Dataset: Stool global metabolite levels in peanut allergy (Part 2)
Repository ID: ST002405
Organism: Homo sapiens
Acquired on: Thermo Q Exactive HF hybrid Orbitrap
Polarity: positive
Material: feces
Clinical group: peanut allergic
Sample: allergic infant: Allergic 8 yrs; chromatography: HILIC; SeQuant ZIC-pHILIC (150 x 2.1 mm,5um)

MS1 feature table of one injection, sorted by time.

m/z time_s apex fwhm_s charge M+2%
281.148 448 1.7e5 31 - -
430.282 448 1.4e5 14 - -
208.097 448 1.4e5 13 - -
223.109 448 1.4e5 11 - -
221.092 448 1.2e5 22 - -
126.067 448 1.2e5 9 - -
279.145 448 1.2e5 9 - -
209.136 449 4.7e5 23 - -
269.123 449 2.2e5 6 - -
256.129 449 2.0e5 14 - -
293.148 449 2.0e5 24 - -
126.055 449 1.8e5 24 - -
189.087 449 1.4e5 16 - -
127.076 449 1.4e5 5 - -
313.141 451 6.7e5 19 1 -
224.091 451 4.4e5 18 - -
217.155 451 3.3e5 8 - -
392.187 451 2.8e5 26 - -
296.169 451 2.3e5 30 - -
212.038 451 2.1e5 8 - -
213.087 451 2.0e5 23 - -
377.227 451 1.6e5 9 - -
284.150 451 1.4e5 25 - -
290.160 451 1.3e5 17 - -
238.173 451 1.2e5 14 - -
154.054 451 1.2e5 14 - -
162.059 452 4.5e5 15 - -
188.128 452 4.0e5 33 - -
132.086 452 3.4e5 22 - -
272.112 452 2.7e5 43 - -
194.118 452 2.5e5 10 - -
253.119 452 2.1e5 8 - -
271.165 452 2.0e5 14 - -
245.138 452 2.0e5 19 - -
144.081 452 1.9e5 6 - -
289.140 452 1.9e5 8 - -
283.130 452 1.9e5 13 - -
223.071 452 1.9e5 18 - -
170.056 452 1.8e5 9 - -
430.278 452 1.8e5 17 - -
298.129 452 1.6e5 31 - -
344.216 452 1.5e5 11 - -
354.287 452 1.4e5 23 - -
236.113 452 1.4e5 15 - -
376.235 454 5.8e5 12 - -
132.047 454 4.2e5 39 - -
590.305 454 3.4e5 14 - -
223.072 454 2.9e5 15 - -
187.085 454 2.8e5 8 - -
544.347 454 2.4e5 11 - -
186.042 454 2.2e5 14 - -
296.171 454 1.8e5 20 - -
237.123 454 1.7e5 8 - -
285.157 454 1.7e5 11 - -
355.150 454 1.7e5 32 - -
472.289 454 1.6e5 10 - -
90.092 454 1.4e5 20 - -
372.175 454 1.3e5 9 - -
229.143 455 6.4e5 16 - -
376.231 455 5.5e5 16 - -
277.110 455 3.6e5 13 - -
213.087 455 3.6e5 29 - -
201.106 455 3.5e5 6 - -
242.101 455 3.5e5 28 - -
269.137 455 3.4e5 22 - -
229.119 455 3.2e5 32 - -
235.143 455 2.9e5 29 - -
233.151 455 2.6e5 7 - -
384.237 455 2.2e5 15 - -
264.180 455 2.0e5 8 - -
348.645 455 2.0e5 16 - -
98.097 455 2.0e5 10 - -
254.138 455 2.0e5 17 - -
285.154 455 2.0e5 16 - -
464.190 455 1.9e5 16 - -
374.215 455 1.8e5 9 - -
352.150 455 1.6e5 28 - -
228.086 455 1.6e5 25 - -
575.258 455 1.6e5 14 - -
132.123 455 1.6e5 17 - -
265.119 455 1.6e5 13 - -
311.160 455 1.6e5 11 - -
241.144 455 1.3e5 12 - -
178.108 457 4.0e5 17 - -
199.144 457 3.7e5 14 - -
590.299 457 3.3e5 17 - -
159.066 457 2.7e5 16 - -
86.111 457 2.6e5 18 - -
186.133 457 2.6e5 14 - -
306.193 457 2.5e5 5 - -
237.160 457 2.1e5 11 - -
379.250 457 2.1e5 10 - -
316.138 457 2.1e5 44 - -
211.132 457 2.0e5 13 - -
351.214 457 2.0e5 8 - -
167.583 457 1.8e5 10 - -
229.144 458 6.5e5 16 - -
132.157 458 4.4e5 15 - -
138.116 458 3.7e5 15 - -
235.145 458 3.2e5 24 - -
609.216 458 3.1e5 11 - -
260.150 458 3.0e5 46 - -
229.117 458 2.6e5 24 - -
299.159 458 2.5e5 18 - -
211.134 458 2.4e5 13 - -
261.144 458 2.1e5 18 - -
263.196 458 2.0e5 8 - -
132.063 458 1.8e5 16 - -
233.149 458 1.8e5 13 - -
132.142 458 1.7e5 10 - -
173.081 458 1.6e5 6 - -
290.173 458 1.5e5 9 - -
131.770 460 2.7e5 19 - -
276.145 460 2.3e5 15 - -
227.102 460 2.2e5 20 - -
420.256 460 2.1e5 8 - -
86.083 460 2.1e5 14 - -
130.086 460 2.0e5 6 - -
209.128 460 2.0e5 29 - -
144.133 460 1.8e5 16 - -
144.071 460 1.7e5 13 - -
333.166 460 1.4e5 17 - -
200.092 462 7.1e5 33 1 -
325.177 462 5.9e5 20 - -
267.099 462 5.8e5 20 - -
230.149 462 3.3e5 23 - -
276.143 462 3.2e5 13 - -
609.209 462 2.9e5 13 - -
299.161 462 2.9e5 16 - -
196.083 462 2.9e5 12 - -
317.102 462 2.8e5 15 - -
132.435 462 2.4e5 14 - -
216.106 462 1.9e5 12 - -
132.079 462 1.8e5 17 - -
81.045 462 1.7e5 10 - -
305.171 462 1.3e5 15 - -
132.140 462 1.2e5 19 - -
183.077 463 6.6e5 15 - -
152.071 463 6.4e5 20 - -
189.124 463 5.6e5 13 - -
328.131 463 5.5e5 16 1 -
267.096 463 4.2e5 17 - -
214.070 463 2.7e5 15 - -
280.117 463 2.5e5 21 - -
356.219 463 2.4e5 17 - -
139.018 463 2.3e5 11 - -
279.134 463 1.9e5 8 - -
214.091 463 1.9e5 10 - -
363.153 463 1.8e5 12 - -
107.874 463 1.7e5 10 - -
446.275 463 1.7e5 12 - -
137.081 463 1.5e5 8 - -
121.781 463 1.4e5 13 - -
325.174 465 6.0e5 20 1 -
150.078 465 5.6e5 10 - -
245.114 465 3.0e5 12 - -
219.134 465 2.7e5 5 - -
351.210 465 2.6e5 33 - -
287.122 465 2.5e5 27 - -
356.216 465 2.2e5 15 - -
262.130 465 2.2e5 21 - -
141.126 465 2.2e5 14 - -
420.261 465 2.0e5 10 - -
260.161 465 2.0e5 10 - -
255.133 465 1.9e5 24 - -
198.112 465 1.8e5 13 - -
86.061 465 1.7e5 12 - -
289.119 465 1.7e5 10 - -
523.151 465 1.7e5 7 - -
208.114 465 1.7e5 15 - -
421.304 465 1.6e5 8 - -
134.060 465 1.2e5 21 - -
348.142 467 5.7e5 19 2 -
266.174 467 4.3e5 19 - -
194.084 467 3.6e5 19 - -
240.122 467 3.5e5 25 - -
236.185 467 3.4e5 90 - -
340.160 467 3.3e5 28 - -
328.134 467 3.0e5 18 - -
311.107 467 3.0e5 15 - -
144.066 467 2.9e5 18 - -
232.130 467 2.7e5 14 - -
141.083 467 2.7e5 10 - -
142.086 467 2.6e5 23 - -
184.108 467 2.5e5 10 - -
271.127 467 2.2e5 34 - -
254.101 467 2.2e5 22 - -
306.189 467 2.1e5 14 - -
208.096 467 1.8e5 9 - -
446.181 467 1.6e5 17 - -
314.170 467 1.5e5 15 - -
348.146 468 6.0e5 20 2 -
81.045 468 4.0e5 17 - -
333.179 468 3.6e5 22 - -
146.981 468 2.2e5 17 - -
300.156 468 2.1e5 17 - -
219.134 468 2.1e5 7 - -
232.082 468 1.6e5 20 - -
232.128 468 1.5e5 18 - -
362.136 468 1.5e5 7 - -
